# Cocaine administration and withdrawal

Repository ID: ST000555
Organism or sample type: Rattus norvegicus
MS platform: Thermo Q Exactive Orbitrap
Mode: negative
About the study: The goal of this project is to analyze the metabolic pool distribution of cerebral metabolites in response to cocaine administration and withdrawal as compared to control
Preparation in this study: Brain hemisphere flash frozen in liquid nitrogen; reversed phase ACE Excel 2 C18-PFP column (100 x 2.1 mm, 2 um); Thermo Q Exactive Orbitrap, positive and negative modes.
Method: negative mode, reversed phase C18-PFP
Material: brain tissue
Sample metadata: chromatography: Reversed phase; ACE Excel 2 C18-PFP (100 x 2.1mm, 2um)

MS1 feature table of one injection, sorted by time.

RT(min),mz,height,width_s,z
2.64,275.1,3.3e4,2,-
2.64,194.1,2.1e4,2,1
2.64,288.2,2.0e4,2,1
2.64,750.8,1.2e4,7,-
2.64,774.8,7.9e3,3,-
2.64,766.0,6.7e3,2,1
2.64,762.0,5.7e3,7,-
2.64,797.0,5.6e3,3,-
2.64,943.3,5.3e3,11,-
2.64,815.3,5.0e3,9,-
2.65,755.6,1.7e4,2,-
2.65,332.1,5.1e3,6,-
2.66,123.0,7.2e3,2,-
2.66,878.5,7.0e3,2,1
2.66,338.2,5.6e3,7,-
2.68,819.4,1.2e4,3,1
2.68,775.8,8.4e3,3,-
2.68,342.2,7.2e3,2,-
2.68,241.2,6.8e3,3,-
2.68,387.2,5.1e3,3,-
2.69,752.6,8.8e3,3,1
2.70,337.1,5.2e3,3,-
2.71,271.1,2.0e4,2,1
2.71,473.0,1.6e4,1,-
2.71,952.1,7.7e3,4,-
2.71,320.0,6.8e3,2,1
2.71,495.2,5.5e3,2,-
2.72,286.1,1.0e4,2,-
2.72,763.1,8.5e3,3,-
2.72,222.6,1.8e4,2,-
2.72,471.3,1.1e4,3,-
2.72,468.2,8.1e3,2,1
2.72,924.6,7.2e3,2,-
2.72,965.1,6.3e3,4,-
2.72,522.2,5.9e3,3,1
2.72,817.3,5.5e3,3,-
2.72,571.3,5.3e3,4,1
2.74,436.2,9.3e3,2,-
2.75,424.1,4.2e4,5,1
2.75,862.1,7.0e3,2,-
